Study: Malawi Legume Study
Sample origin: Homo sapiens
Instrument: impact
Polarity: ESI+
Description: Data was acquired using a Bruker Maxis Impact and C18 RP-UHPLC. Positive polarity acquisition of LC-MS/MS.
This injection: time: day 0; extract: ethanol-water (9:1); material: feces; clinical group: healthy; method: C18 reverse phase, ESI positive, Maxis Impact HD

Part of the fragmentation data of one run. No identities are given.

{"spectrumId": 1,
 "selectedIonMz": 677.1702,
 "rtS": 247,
 "peakList": [[89.0616, 83], [124.0819, 39], [133.0864, 100], [146.0957, 29], [155.1007, 32], [177.1134, 79], [199.1267, 35], [221.1396, 65], [337.1053, 26], [365.1399, 58]]}

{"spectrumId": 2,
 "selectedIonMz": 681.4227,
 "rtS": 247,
 "peakList": [[89.0605, 75], [124.0825, 22], [133.0862, 78], [146.0958, 15], [177.1135, 31], [243.1537, 22], [337.1046, 41], [365.1392, 100], [366.1385, 19], [375.2023, 16]]}

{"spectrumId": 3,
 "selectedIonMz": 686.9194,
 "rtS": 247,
 "peakList": [[80.0561, 30], [87.0446, 20], [89.0610, 95], [102.0692, 29], [124.0816, 31], [133.0875, 100], [175.0932, 21], [177.1143, 87], [221.1416, 34], [243.1585, 30]]}

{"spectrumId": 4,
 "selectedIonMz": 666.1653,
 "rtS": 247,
 "peakList": [[80.0561, 22], [89.0598, 69], [102.0689, 27], [124.0813, 27], [133.0879, 85], [146.0905, 21], [155.0991, 27], [177.1122, 100], [199.1274, 43], [337.1071, 24]]}

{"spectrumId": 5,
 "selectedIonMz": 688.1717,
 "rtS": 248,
 "peakList": [[89.0613, 75], [102.0684, 35], [124.0820, 31], [133.0873, 100], [155.0994, 23], [177.1138, 68], [199.1277, 29], [221.1425, 31], [243.1588, 21], [265.1665, 22]]}

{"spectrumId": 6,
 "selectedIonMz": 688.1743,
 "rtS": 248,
 "peakList": [[87.0457, 35], [89.0608, 100], [133.0867, 95], [146.0961, 33], [155.0998, 35], [168.1094, 24], [177.1130, 91], [199.1274, 42], [221.1407, 46], [243.1547, 26]]}

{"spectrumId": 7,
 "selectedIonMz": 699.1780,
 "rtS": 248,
 "peakList": [[80.0566, 26], [89.0603, 100], [102.0683, 26], [133.0877, 80], [155.1012, 35], [168.1076, 30], [177.1133, 79], [199.1270, 23], [221.1404, 36], [265.1656, 23]]}

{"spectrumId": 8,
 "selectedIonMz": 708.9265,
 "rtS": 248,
 "peakList": [[89.0612, 99], [102.0677, 26], [133.0863, 100], [155.0987, 28], [166.0905, 20], [168.1100, 20], [177.1136, 51], [199.1291, 30], [221.1423, 28], [265.1680, 31]]}

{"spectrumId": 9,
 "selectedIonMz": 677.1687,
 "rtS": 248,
 "peakList": [[89.0612, 26], [124.0823, 21], [133.0873, 57], [168.1131, 14], [177.1135, 30], [221.1398, 13], [243.1585, 13], [337.1032, 23], [365.1393, 100], [366.1441, 23]]}

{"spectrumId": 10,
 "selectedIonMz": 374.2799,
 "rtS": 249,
 "peakList": [[119.0867, 15], [147.1176, 12], [159.1174, 10], [211.1491, 16], [229.1600, 10], [247.1709, 27], [337.2532, 19], [355.2652, 100], [356.2669, 27], [374.2793, 55]]}

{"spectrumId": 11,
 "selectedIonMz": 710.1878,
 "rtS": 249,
 "peakList": [[87.0463, 21], [89.0608, 100], [124.0821, 39], [133.0866, 87], [146.0932, 21], [155.1011, 35], [168.1087, 24], [177.1129, 76], [221.1412, 38], [265.1661, 20]]}

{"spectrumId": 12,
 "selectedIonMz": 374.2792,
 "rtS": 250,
 "peakList": [[119.0860, 8], [133.1015, 11], [147.1177, 12], [159.1167, 8], [211.1487, 12], [247.1703, 29], [337.2558, 19], [355.2651, 100], [356.2680, 30], [374.2795, 51]]}

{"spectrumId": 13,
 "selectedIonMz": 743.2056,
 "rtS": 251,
 "peakList": [[89.0604, 100], [102.0692, 25], [124.0796, 20], [133.0869, 93], [146.0961, 16], [177.1122, 83], [199.1264, 25], [221.1389, 34], [243.1537, 24], [265.1675, 18]]}

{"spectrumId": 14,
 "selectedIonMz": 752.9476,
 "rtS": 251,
 "peakList": [[80.0563, 17], [87.0457, 15], [89.0606, 100], [102.0685, 28], [124.0819, 36], [133.0861, 99], [146.0951, 18], [166.0895, 16], [177.1120, 50], [221.1375, 21]]}

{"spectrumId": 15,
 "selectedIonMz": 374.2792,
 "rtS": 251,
 "peakList": [[131.0887, 15], [147.1163, 21], [149.0598, 24], [159.1180, 16], [161.1359, 21], [229.1611, 17], [247.1701, 27], [355.2640, 100], [356.2654, 37], [374.2785, 37]]}

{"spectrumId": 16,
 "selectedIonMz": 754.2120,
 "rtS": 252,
 "peakList": [[87.0444, 25], [89.0604, 85], [117.0927, 20], [133.0856, 100], [146.0936, 22], [155.0997, 27], [177.1122, 83], [199.1259, 26], [221.1398, 43], [243.1530, 21]]}

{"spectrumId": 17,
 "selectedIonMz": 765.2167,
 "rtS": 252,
 "peakList": [[89.0597, 91], [102.0685, 23], [133.0866, 100], [146.0945, 24], [155.0998, 20], [177.1119, 64], [199.1260, 33], [221.1398, 39], [243.1532, 30], [265.1609, 23]]}

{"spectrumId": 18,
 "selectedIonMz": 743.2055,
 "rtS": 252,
 "peakList": [[87.0462, 17], [89.0599, 61], [133.0859, 100], [146.0936, 17], [168.1062, 26], [177.1137, 53], [199.1262, 29], [221.1365, 32], [243.1425, 17], [265.1599, 18]]}

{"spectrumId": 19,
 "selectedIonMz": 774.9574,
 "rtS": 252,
 "peakList": [[89.0606, 73], [102.0697, 17], [124.0797, 19], [133.0859, 100], [155.0995, 15], [166.0914, 19], [177.1122, 35], [199.1274, 23], [221.1389, 24], [243.1560, 19]]}

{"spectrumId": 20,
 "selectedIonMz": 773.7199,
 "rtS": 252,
 "peakList": [[80.0564, 14], [87.0458, 21], [89.0602, 100], [117.0906, 14], [133.0869, 78], [144.0764, 14], [177.1123, 58], [199.1288, 16], [221.1385, 27], [265.1668, 15]]}

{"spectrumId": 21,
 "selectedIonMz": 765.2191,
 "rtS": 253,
 "peakList": [[89.0598, 100], [102.0676, 18], [124.0825, 35], [133.0857, 81], [146.0966, 19], [168.1078, 18], [177.1118, 59], [221.1401, 34], [243.1559, 17], [265.1693, 20]]}

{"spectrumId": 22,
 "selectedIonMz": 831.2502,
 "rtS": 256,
 "peakList": [[87.0435, 24], [89.0590, 83], [124.0821, 42], [133.0849, 100], [177.1113, 71], [199.1252, 30], [212.1318, 25], [221.1393, 59], [265.1608, 32], [429.2605, 54]]}

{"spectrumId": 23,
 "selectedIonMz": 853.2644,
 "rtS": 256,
 "peakList": [[87.0441, 16], [89.0598, 78], [117.0903, 27], [133.0853, 100], [177.1111, 73], [199.1233, 26], [221.1369, 45], [243.1514, 32], [265.1643, 29], [309.1884, 18]]}

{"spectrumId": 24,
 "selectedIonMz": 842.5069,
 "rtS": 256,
 "peakList": [[87.0429, 19], [89.0596, 100], [102.0664, 20], [133.0850, 77], [155.0989, 15], [177.1109, 63], [199.1232, 16], [221.1363, 18], [243.1565, 16], [265.1664, 18]]}

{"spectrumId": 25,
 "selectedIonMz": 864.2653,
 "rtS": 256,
 "peakList": [[89.0592, 76], [124.0797, 17], [133.0847, 100], [155.0992, 15], [168.1056, 16], [177.1106, 51], [199.1268, 18], [221.1376, 38], [243.1501, 20], [265.1644, 24]]}

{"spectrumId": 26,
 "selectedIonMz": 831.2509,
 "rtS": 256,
 "peakList": [[89.0588, 61], [117.0904, 39], [124.0820, 37], [133.0859, 100], [177.1124, 83], [199.1233, 41], [221.1341, 46], [243.1528, 29], [265.1610, 34], [429.2625, 28]]}

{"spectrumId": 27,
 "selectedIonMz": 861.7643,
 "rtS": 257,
 "peakList": [[87.0449, 22], [89.0594, 65], [102.0680, 22], [117.0899, 15], [124.0824, 24], [133.0850, 100], [177.1107, 59], [221.1371, 39], [265.1642, 23], [309.1848, 16]]}

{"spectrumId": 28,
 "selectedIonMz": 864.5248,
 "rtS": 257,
 "peakList": [[87.0435, 19], [89.0596, 61], [117.0912, 18], [124.0802, 33], [133.0852, 100], [177.1095, 67], [221.1370, 35], [243.1503, 32], [265.1647, 19], [309.1953, 18]]}

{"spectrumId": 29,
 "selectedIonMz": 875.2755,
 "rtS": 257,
 "peakList": [[87.0445, 29], [89.0596, 77], [102.0668, 25], [117.0922, 28], [124.0814, 41], [133.0848, 100], [177.1100, 75], [199.1238, 27], [221.1376, 51], [265.1626, 47]]}

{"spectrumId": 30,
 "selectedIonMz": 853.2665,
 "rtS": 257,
 "peakList": [[87.0443, 23], [89.0597, 45], [102.0676, 19], [117.0894, 16], [133.0862, 100], [146.0927, 20], [168.1088, 22], [177.1125, 57], [221.1335, 24], [243.1525, 21]]}

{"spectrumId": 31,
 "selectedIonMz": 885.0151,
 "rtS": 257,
 "peakList": [[89.0603, 80], [124.0799, 17], [131.0697, 20], [133.0850, 100], [177.1111, 67], [190.1216, 19], [221.1376, 35], [232.1284, 14], [265.1652, 17], [287.1720, 17]]}

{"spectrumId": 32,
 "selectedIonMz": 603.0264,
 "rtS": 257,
 "peakList": [[89.0594, 84], [102.0673, 31], [124.0800, 36], [133.0851, 100], [146.0928, 27], [155.0988, 21], [166.0902, 26], [177.1111, 75], [188.1028, 23], [221.1375, 33]]}

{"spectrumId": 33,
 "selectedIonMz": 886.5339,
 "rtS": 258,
 "peakList": [[87.0441, 26], [89.0592, 83], [102.0682, 23], [117.0899, 24], [124.0794, 28], [133.0843, 100], [177.1107, 79], [221.1363, 43], [243.1488, 20], [265.1595, 26]]}

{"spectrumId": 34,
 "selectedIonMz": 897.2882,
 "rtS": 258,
 "peakList": [[87.0433, 22], [89.0594, 58], [102.0663, 17], [117.0896, 18], [133.0849, 100], [146.0922, 19], [177.1102, 62], [199.1230, 15], [221.1346, 55], [265.1621, 21]]}

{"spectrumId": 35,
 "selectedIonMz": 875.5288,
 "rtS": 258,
 "peakList": [[87.0455, 32], [89.0587, 100], [102.0662, 51], [117.0913, 28], [124.0802, 26], [133.0851, 88], [168.1072, 26], [177.1101, 85], [199.1270, 26], [221.1370, 58]]}

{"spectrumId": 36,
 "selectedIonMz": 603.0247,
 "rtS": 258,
 "peakList": [[80.0544, 20], [89.0591, 73], [102.0673, 31], [124.0797, 38], [133.0847, 100], [146.0922, 35], [155.0977, 22], [177.1104, 61], [199.1231, 18], [221.1356, 28]]}

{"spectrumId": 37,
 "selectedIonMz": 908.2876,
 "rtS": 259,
 "peakList": [[87.0427, 17], [89.0595, 63], [117.0878, 21], [124.0783, 33], [133.0831, 100], [177.1092, 79], [199.1250, 19], [221.1347, 20], [243.1474, 19], [265.1596, 30]]}

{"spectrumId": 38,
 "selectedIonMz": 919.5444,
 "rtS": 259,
 "peakList": [[87.0442, 40], [89.0582, 47], [133.0842, 100], [134.0868, 16], [146.0912, 26], [175.0917, 12], [177.1101, 41], [199.1229, 14], [221.1346, 21], [265.1574, 25]]}

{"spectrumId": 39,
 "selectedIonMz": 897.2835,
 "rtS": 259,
 "peakList": [[89.0580, 97], [117.0915, 21], [124.0763, 26], [133.0832, 100], [144.0749, 20], [155.0972, 23], [177.1095, 66], [199.1222, 24], [221.1355, 44], [265.1578, 37]]}

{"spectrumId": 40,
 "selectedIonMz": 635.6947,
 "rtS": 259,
 "peakList": [[89.0588, 91], [124.0791, 30], [133.0834, 100], [144.0758, 23], [146.0908, 23], [166.0874, 33], [177.1095, 58], [188.0995, 30], [210.1130, 20], [221.1336, 27]]}

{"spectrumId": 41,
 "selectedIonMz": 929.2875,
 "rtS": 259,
 "peakList": [[89.0583, 89], [124.0786, 34], [133.0837, 100], [146.0914, 32], [177.1095, 50], [199.1225, 32], [221.1344, 49], [265.1609, 26], [927.5525, 26], [929.2899, 29]]}

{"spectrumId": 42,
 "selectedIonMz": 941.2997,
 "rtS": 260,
 "peakList": [[87.0422, 17], [89.0583, 100], [133.0829, 65], [146.0894, 20], [177.1072, 59], [190.1128, 15], [221.1309, 34], [265.1560, 22], [287.1725, 19], [939.0403, 20]]}

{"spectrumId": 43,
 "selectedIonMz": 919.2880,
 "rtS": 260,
 "peakList": [[89.0572, 90], [102.0655, 58], [113.0583, 20], [133.0815, 100], [177.1083, 66], [190.1133, 19], [221.1342, 47], [309.1710, 22], [917.0280, 34], [917.7829, 23]]}

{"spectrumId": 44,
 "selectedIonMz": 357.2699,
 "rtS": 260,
 "peakList": [[107.0836, 13], [119.0839, 13], [121.1016, 9], [147.1159, 12], [163.0682, 11], [163.1466, 14], [175.1447, 12], [201.1597, 10], [355.2671, 17], [357.2703, 100]]}

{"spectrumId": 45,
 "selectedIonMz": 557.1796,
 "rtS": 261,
 "peakList": [[80.0528, 24], [89.0574, 72], [102.0647, 37], [124.0772, 42], [133.0820, 100], [146.0901, 32], [155.0951, 17], [177.1068, 53], [199.1197, 16], [221.1313, 16]]}

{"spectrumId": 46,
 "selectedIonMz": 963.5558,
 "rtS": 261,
 "peakList": [[89.0572, 100], [113.0581, 27], [133.0831, 70], [166.0845, 45], [177.1059, 98], [199.1174, 34], [221.1353, 38], [243.1405, 33], [265.1590, 37], [397.2551, 36]]}

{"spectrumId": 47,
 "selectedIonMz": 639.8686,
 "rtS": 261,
 "peakList": [[87.0414, 23], [89.0575, 91], [102.0653, 30], [124.0773, 45], [133.0819, 100], [146.0897, 31], [155.0953, 20], [168.1024, 20], [177.1072, 64], [221.1324, 23]]}

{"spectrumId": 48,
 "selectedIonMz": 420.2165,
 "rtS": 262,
 "peakList": [[124.0710, 6], [130.0616, 27], [166.0818, 35], [167.0835, 8], [220.0953, 6], [235.1123, 7], [291.1620, 21], [295.1344, 100], [296.1378, 21], [303.1619, 13]]}

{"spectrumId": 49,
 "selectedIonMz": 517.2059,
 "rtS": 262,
 "peakList": [[89.0570, 64], [102.0659, 52], [124.0761, 58], [133.0824, 71], [142.9333, 100], [146.0894, 46], [177.1083, 46], [188.0974, 43], [190.1143, 38], [517.2062, 59]]}

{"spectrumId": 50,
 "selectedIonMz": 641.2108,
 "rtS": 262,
 "peakList": [[89.0577, 81], [102.0648, 38], [124.0771, 24], [133.0821, 100], [146.0891, 36], [155.0956, 21], [168.1024, 19], [177.1075, 73], [199.1196, 28], [221.1317, 26]]}

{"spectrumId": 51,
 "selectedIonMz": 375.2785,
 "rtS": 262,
 "peakList": [[135.1121, 14], [149.0532, 42], [159.1134, 16], [161.1241, 16], [173.1269, 13], [175.1418, 13], [339.2606, 15], [357.2678, 100], [358.2731, 14], [373.2596, 14]]}

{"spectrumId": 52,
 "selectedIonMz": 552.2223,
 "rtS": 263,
 "peakList": [[89.0582, 87], [102.0672, 50], [124.0785, 48], [133.0838, 100], [146.0916, 30], [168.1047, 31], [177.1102, 73], [413.2318, 35], [511.1964, 32], [529.2035, 72]]}

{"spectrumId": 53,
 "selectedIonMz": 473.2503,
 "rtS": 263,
 "peakList": [[80.0552, 9], [149.1286, 10], [195.1332, 6], [210.1156, 5], [275.1956, 5], [357.2709, 100], [358.2767, 33], [359.2823, 6], [375.2854, 16], [376.2848, 5]]}

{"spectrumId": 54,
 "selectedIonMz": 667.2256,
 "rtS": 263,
 "peakList": [[87.0431, 19], [89.0581, 90], [102.0661, 33], [124.0786, 47], [133.0831, 100], [146.0906, 32], [168.1040, 20], [177.1092, 66], [199.1223, 20], [221.1352, 25]]}

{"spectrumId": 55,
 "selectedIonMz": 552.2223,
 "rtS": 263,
 "peakList": [[89.0589, 56], [124.0790, 31], [133.0840, 70], [177.1074, 37], [413.2286, 49], [431.2422, 25], [493.1902, 26], [511.1985, 54], [529.2053, 100], [530.2118, 43]]}

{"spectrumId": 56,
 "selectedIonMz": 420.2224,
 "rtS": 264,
 "peakList": [[130.0631, 20], [166.0844, 29], [167.0852, 5], [180.0991, 4], [221.0998, 6], [235.1236, 12], [291.1640, 10], [295.1393, 100], [296.1467, 19], [303.1687, 10]]}

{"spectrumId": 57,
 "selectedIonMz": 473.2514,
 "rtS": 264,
 "peakList": [[89.0581, 5], [124.0794, 10], [135.1146, 5], [149.1279, 6], [195.1342, 8], [207.1377, 6], [357.2753, 100], [358.2801, 29], [375.2813, 11], [376.2985, 6]]}

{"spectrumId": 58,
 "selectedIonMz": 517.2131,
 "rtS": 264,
 "peakList": [[80.0551, 20], [89.0604, 50], [102.0660, 44], [124.0803, 43], [133.0834, 95], [142.9368, 100], [146.0927, 34], [155.0979, 13], [177.1102, 40], [517.2134, 58]]}

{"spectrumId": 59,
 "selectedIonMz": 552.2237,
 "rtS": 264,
 "peakList": [[89.0593, 73], [102.0671, 40], [124.0795, 29], [133.0844, 46], [177.1075, 28], [413.2322, 42], [431.2440, 21], [511.1937, 33], [529.2095, 100], [530.2093, 22]]}

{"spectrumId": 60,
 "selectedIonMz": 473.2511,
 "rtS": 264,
 "peakList": [[87.0436, 7], [89.0588, 9], [133.0979, 6], [149.1303, 7], [195.1346, 6], [275.1982, 8], [357.2728, 100], [358.2764, 28], [359.2800, 7], [375.2879, 15]]}

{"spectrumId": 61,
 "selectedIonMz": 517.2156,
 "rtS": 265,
 "peakList": [[89.0577, 35], [102.0668, 12], [133.0854, 23], [142.9363, 100], [144.0781, 14], [146.0915, 13], [155.0997, 15], [160.9509, 11], [177.1103, 28], [517.2133, 61]]}

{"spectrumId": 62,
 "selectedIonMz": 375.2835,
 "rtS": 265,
 "peakList": [[147.1137, 34], [149.0586, 20], [159.1152, 25], [160.1138, 15], [161.1290, 24], [355.2596, 100], [356.2617, 53], [357.2761, 48], [358.2763, 17], [373.2720, 59]]}

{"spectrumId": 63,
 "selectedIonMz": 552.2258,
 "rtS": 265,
 "peakList": [[89.0592, 64], [102.0671, 28], [124.0804, 46], [133.0841, 51], [146.0912, 25], [177.1099, 35], [413.2312, 39], [493.1890, 23], [529.2076, 100], [530.2100, 37]]}

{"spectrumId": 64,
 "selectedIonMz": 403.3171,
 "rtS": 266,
 "peakList": [[147.1142, 15], [215.1735, 11], [255.2081, 11], [349.2866, 12], [351.2292, 10], [367.2930, 17], [385.3037, 100], [386.3168, 12], [401.1575, 9], [403.3113, 50]]}

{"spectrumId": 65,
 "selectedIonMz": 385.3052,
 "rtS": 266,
 "peakList": [[163.1451, 13], [187.1515, 10], [215.1832, 12], [227.1787, 12], [257.1876, 11], [303.2287, 16], [349.2794, 12], [371.0927, 15], [383.2465, 17], [385.3064, 100]]}

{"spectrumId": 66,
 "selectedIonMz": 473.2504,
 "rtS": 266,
 "peakList": [[135.1164, 5], [147.1172, 5], [155.0975, 5], [193.1183, 7], [221.1551, 10], [357.2756, 100], [358.2817, 22], [359.2849, 7], [375.2843, 20], [376.2832, 6]]}

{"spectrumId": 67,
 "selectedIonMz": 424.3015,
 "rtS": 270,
 "peakList": [[193.1239, 11], [353.2438, 21], [354.2490, 11], [355.2612, 44], [371.2536, 100], [372.2591, 34], [373.2658, 23], [389.2706, 11], [391.2913, 10], [424.2973, 53]]}

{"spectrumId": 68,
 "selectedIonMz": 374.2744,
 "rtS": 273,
 "peakList": [[159.1155, 6], [199.1462, 6], [213.1618, 6], [239.1778, 8], [245.1516, 7], [254.2003, 6], [337.2489, 6], [355.2603, 100], [356.2632, 30], [374.2737, 9]]}

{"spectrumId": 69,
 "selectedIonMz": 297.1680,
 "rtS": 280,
 "peakList": [[124.0738, 23], [125.0808, 18], [126.0907, 53], [131.0722, 26], [154.0754, 43], [166.0847, 100], [167.0876, 14], [180.1009, 72], [235.1287, 56], [291.1699, 16]]}

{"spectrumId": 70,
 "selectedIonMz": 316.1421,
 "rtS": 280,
 "peakList": [[105.0323, 14], [124.0748, 8], [149.0590, 100], [150.0632, 8], [180.1000, 39], [181.1069, 4], [196.0626, 5], [222.0435, 4], [240.0540, 7], [303.1700, 11]]}

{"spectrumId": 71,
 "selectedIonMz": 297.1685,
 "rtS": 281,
 "peakList": [[110.0604, 13], [125.0828, 25], [126.0903, 21], [131.0722, 40], [136.0751, 13], [154.0755, 39], [164.0702, 30], [166.0859, 100], [180.1000, 93], [235.1279, 43]]}

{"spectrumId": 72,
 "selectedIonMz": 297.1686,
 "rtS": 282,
 "peakList": [[125.0852, 32], [126.0909, 36], [131.0716, 25], [136.0740, 20], [154.0753, 65], [164.0719, 17], [166.0838, 80], [180.1016, 100], [235.1257, 27], [271.1450, 23]]}

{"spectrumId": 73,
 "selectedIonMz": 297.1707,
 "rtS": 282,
 "peakList": [[126.0923, 31], [131.0704, 57], [154.0756, 63], [164.0687, 42], [166.0834, 100], [179.0954, 35], [180.0983, 51], [181.1013, 38], [235.1251, 29], [291.1729, 41]]}

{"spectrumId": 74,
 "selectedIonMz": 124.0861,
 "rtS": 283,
 "peakList": [[123.0483, 4], [123.0914, 10], [124.0375, 11], [124.0863, 100]]}

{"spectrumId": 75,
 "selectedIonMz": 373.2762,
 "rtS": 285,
 "peakList": [[81.0712, 17], [159.1183, 15], [193.1222, 18], [225.1649, 15], [284.9280, 11], [355.2637, 100], [356.2595, 33], [357.7470, 11], [371.1846, 16], [371.2598, 12]]}

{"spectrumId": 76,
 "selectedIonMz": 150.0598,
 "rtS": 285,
 "peakList": [[89.9095, 16], [105.0336, 36], [106.0408, 10], [106.0651, 8], [122.0235, 8], [125.0695, 12], [126.0129, 12], [146.9618, 9], [146.9899, 17], [150.0613, 100]]}

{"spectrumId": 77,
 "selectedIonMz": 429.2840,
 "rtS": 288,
 "peakList": [[116.0588, 12], [123.0471, 9], [154.0663, 9], [159.1242, 11], [297.9436, 9], [330.0190, 9], [355.2566, 19], [367.2712, 9], [414.3171, 9], [429.2817, 100]]}

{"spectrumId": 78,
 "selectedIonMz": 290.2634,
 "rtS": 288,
 "peakList": [[124.0802, 34], [166.0778, 39], [214.9622, 30], [242.2504, 100], [243.2477, 65], [244.0776, 32], [256.1221, 32], [269.0486, 28], [270.0821, 27], [288.2467, 29]]}

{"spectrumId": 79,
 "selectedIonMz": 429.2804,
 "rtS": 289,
 "peakList": [[131.0841, 10], [149.0606, 16], [218.0306, 10], [229.1943, 9], [241.1906, 9], [319.2270, 9], [411.2128, 11], [413.3034, 27], [427.2893, 14], [429.2803, 100]]}

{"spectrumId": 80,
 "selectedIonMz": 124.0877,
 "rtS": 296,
 "peakList": [[120.9806, 5], [124.0860, 100]]}

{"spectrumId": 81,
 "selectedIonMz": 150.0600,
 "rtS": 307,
 "peakList": [[77.0382, 28], [89.0616, 16], [94.0633, 13], [97.9933, 15], [105.0283, 27], [106.0392, 43], [109.0758, 16], [131.9994, 18], [147.0537, 24], [150.0637, 100]]}

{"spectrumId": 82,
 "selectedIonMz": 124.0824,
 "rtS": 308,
 "peakList": [[83.0615, 100]]}

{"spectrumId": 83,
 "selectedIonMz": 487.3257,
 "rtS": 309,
 "peakList": [[162.1127, 18], [163.1168, 6], [288.9330, 9], [298.7421, 6], [313.2701, 10], [338.1157, 6], [386.0719, 6], [388.8085, 7], [405.2508, 7], [487.3233, 100]]}

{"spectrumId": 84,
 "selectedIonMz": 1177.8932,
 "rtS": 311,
 "peakList": [[175.1479, 2], [275.2012, 3], [339.2699, 3], [357.2809, 100], [358.2838, 27], [359.2867, 4], [375.2914, 11], [785.5980, 35], [786.6022, 18], [787.6022, 5]]}

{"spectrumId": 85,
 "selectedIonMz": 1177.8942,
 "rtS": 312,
 "peakList": [[207.1411, 3], [275.2050, 4], [339.2703, 4], [357.2811, 100], [358.2854, 23], [359.2899, 3], [375.2936, 9], [785.5964, 39], [786.6028, 19], [787.6014, 6]]}

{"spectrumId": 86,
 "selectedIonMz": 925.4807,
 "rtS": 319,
 "peakList": [[85.0265, 8], [107.0043, 9], [386.9229, 8], [391.2036, 8], [556.3112, 11], [616.8437, 9], [699.0023, 8], [889.0627, 11], [922.0184, 45], [925.4850, 100]]}

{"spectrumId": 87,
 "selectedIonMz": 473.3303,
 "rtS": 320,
 "peakList": [[161.1422, 10], [241.1599, 10], [262.9322, 9], [337.1038, 12], [345.1700, 8], [353.1549, 10], [470.2277, 9], [471.2166, 11], [471.3102, 48], [473.3251, 100]]}

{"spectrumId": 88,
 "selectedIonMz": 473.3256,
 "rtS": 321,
 "peakList": [[85.0841, 6], [215.9886, 5], [304.1333, 5], [358.0190, 6], [403.2234, 5], [420.2349, 5], [432.4383, 5], [471.2395, 11], [471.3123, 29], [473.3267, 100]]}

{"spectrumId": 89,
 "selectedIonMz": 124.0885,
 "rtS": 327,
 "peakList": [[114.9706, 7], [124.0877, 100]]}

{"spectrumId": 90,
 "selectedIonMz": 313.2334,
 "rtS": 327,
 "peakList": [[105.0321, 11], [149.0092, 2], [149.0600, 100], [150.0642, 4], [158.0745, 2], [223.0985, 2], [233.0639, 2], [249.0399, 2], [277.0971, 2], [313.2370, 10]]}

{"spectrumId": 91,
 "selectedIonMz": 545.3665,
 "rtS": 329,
 "peakList": [[85.9558, 9], [99.0812, 12], [256.1647, 15], [305.0731, 9], [332.1241, 9], [337.0983, 21], [355.3210, 9], [512.0503, 10], [512.5575, 9], [545.3694, 100]]}

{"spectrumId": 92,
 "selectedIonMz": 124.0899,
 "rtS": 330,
 "peakList": [[84.9585, 3], [90.9507, 4], [124.0874, 100]]}

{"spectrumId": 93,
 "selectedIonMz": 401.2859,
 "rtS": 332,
 "peakList": [[166.0606, 4], [173.0535, 4], [197.0091, 4], [261.1258, 4], [270.0705, 5], [309.0689, 4], [309.3015, 4], [356.9894, 4], [376.9959, 4], [401.2906, 100]]}

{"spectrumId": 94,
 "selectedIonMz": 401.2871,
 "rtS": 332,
 "peakList": [[158.9833, 5], [177.0243, 6], [241.0824, 6], [292.1289, 8], [322.2030, 5], [382.0146, 5], [399.0764, 9], [399.2420, 6], [399.3033, 34], [401.2880, 100]]}

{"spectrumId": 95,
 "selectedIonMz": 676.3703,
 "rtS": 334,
 "peakList": [[140.0721, 6], [248.1176, 11], [309.1625, 6], [313.2742, 12], [337.1058, 36], [365.1381, 100], [366.1448, 9], [463.2444, 7], [533.3218, 8], [676.3689, 9]]}

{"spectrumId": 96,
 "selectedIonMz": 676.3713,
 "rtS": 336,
 "peakList": [[313.2735, 15], [337.1124, 30], [338.1099, 41], [365.1388, 100], [366.1458, 14], [634.3594, 14], [640.3723, 12], [658.3634, 15], [674.3459, 11], [676.3755, 20]]}

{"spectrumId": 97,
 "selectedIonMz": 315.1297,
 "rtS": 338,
 "peakList": [[77.0178, 2], [105.0343, 15], [105.0659, 2], [149.0602, 100], [149.1050, 2], [150.0642, 12], [259.1003, 2], [296.2948, 6], [313.1792, 2], [313.2317, 9]]}

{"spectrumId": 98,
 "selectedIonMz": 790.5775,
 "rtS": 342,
 "peakList": [[89.0700, 56], [117.0928, 82], [184.0748, 68], [210.0851, 70], [288.1903, 58], [463.0403, 73], [634.3182, 58], [668.0789, 58], [774.5507, 48], [790.5857, 100]]}

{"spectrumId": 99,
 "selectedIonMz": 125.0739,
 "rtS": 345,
 "peakList": [[83.0619, 100], [84.9557, 89], [102.9700, 89]]}

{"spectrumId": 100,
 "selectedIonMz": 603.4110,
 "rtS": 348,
 "peakList": [[95.0500, 12], [155.1029, 12], [170.0494, 11], [190.0873, 12], [341.3091, 17], [499.3028, 12], [548.6417, 15], [558.2906, 13], [601.3983, 13], [603.4112, 100]]}

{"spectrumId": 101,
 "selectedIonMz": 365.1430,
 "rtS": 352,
 "peakList": [[104.0687, 72], [129.0636, 87], [215.9899, 77], [236.1263, 62], [243.1051, 100], [255.1346, 72], [298.9688, 72], [299.2077, 67], [323.1472, 64], [350.9735, 64]]}

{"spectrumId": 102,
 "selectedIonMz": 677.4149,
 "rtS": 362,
 "peakList": [[177.1208, 9], [197.0108, 9], [337.1031, 51], [338.0783, 10], [338.1082, 9], [365.1364, 100], [366.1426, 26], [509.2408, 10], [573.3376, 9], [677.4116, 83]]}

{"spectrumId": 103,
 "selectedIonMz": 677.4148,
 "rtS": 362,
 "peakList": [[89.0572, 5], [180.1059, 6], [184.0785, 10], [337.1065, 45], [338.1066, 21], [365.1333, 100], [366.1417, 18], [367.2783, 7], [631.4098, 8], [677.4113, 58]]}

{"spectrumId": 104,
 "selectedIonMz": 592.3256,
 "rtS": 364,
 "peakList": [[124.0764, 7], [180.1017, 43], [273.1608, 10], [299.1407, 12], [301.1553, 100], [302.1591, 24], [303.1714, 38], [304.1683, 8], [343.1659, 24], [592.3235, 7]]}

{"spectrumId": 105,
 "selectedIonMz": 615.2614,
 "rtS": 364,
 "peakList": [[146.0592, 7], [176.0934, 9], [202.0808, 12], [288.9296, 8], [301.1458, 11], [313.1511, 18], [337.1081, 100], [338.1125, 18], [339.1089, 10], [613.2914, 9]]}

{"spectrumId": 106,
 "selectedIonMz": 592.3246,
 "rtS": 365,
 "peakList": [[180.1008, 25], [273.1605, 9], [299.1377, 4], [300.1358, 5], [301.1552, 100], [302.1569, 17], [303.1695, 32], [343.1625, 15], [466.2360, 17], [592.3274, 5]]}

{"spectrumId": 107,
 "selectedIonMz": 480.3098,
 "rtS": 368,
 "peakList": [[165.0530, 11], [337.1060, 16], [339.2894, 86], [340.3135, 15], [380.8683, 11], [419.2627, 16], [434.2389, 30], [462.2998, 15], [478.2696, 12], [480.3166, 100]]}

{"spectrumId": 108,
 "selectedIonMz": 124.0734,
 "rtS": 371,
 "peakList": [[83.0600, 51], [107.0592, 100]]}

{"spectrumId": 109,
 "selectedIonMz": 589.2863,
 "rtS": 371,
 "peakList": [[180.1030, 42], [212.1322, 11], [299.1401, 47], [300.1483, 8], [301.1559, 100], [302.1610, 15], [303.1735, 41], [304.1718, 13], [343.1753, 17], [466.2328, 15]]}

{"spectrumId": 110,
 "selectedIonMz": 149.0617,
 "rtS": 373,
 "peakList": [[105.0345, 26], [105.0555, 4], [130.0896, 4], [149.0593, 100]]}

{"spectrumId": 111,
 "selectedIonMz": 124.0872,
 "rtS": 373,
 "peakList": [[107.0626, 2], [124.0874, 100]]}

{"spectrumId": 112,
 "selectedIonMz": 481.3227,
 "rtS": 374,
 "peakList": [[135.0811, 5], [135.1164, 5], [308.2962, 11], [337.0749, 5], [338.1171, 10], [339.2903, 100], [340.2883, 29], [421.2102, 5], [462.2945, 30], [463.2861, 6]]}

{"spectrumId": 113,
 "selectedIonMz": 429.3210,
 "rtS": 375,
 "peakList": [[84.0847, 8], [135.0422, 8], [152.0813, 9], [215.0317, 7], [285.0667, 10], [288.0774, 8], [326.2713, 29], [409.0621, 12], [413.3058, 18], [429.3214, 100]]}

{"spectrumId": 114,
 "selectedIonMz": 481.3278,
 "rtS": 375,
 "peakList": [[155.0084, 14], [216.0606, 16], [265.2467, 15], [337.1043, 44], [339.2898, 100], [340.2904, 27], [341.2938, 11], [423.0824, 10], [462.2947, 21], [463.3048, 12]]}

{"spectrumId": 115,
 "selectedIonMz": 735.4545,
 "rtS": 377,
 "peakList": [[184.0729, 30], [269.0426, 14], [303.1633, 9], [420.3881, 10], [422.3790, 11], [545.0695, 12], [689.4139, 10], [731.5043, 9], [732.5884, 14], [735.4578, 100]]}

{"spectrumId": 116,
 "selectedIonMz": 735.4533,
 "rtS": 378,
 "peakList": [[145.0632, 8], [184.0764, 27], [266.2857, 14], [339.2210, 8], [423.7700, 9], [438.3035, 40], [547.3239, 13], [631.3990, 12], [689.4522, 12], [735.4568, 100]]}

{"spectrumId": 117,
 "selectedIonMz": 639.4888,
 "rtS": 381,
 "peakList": [[321.2144, 12], [337.1027, 21], [338.1243, 8], [339.2217, 100], [340.2229, 18], [357.2325, 71], [358.2371, 11], [375.2441, 34], [376.2481, 7], [639.4861, 71]]}

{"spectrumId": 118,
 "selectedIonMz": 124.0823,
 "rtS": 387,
 "peakList": [[95.0492, 100]]}
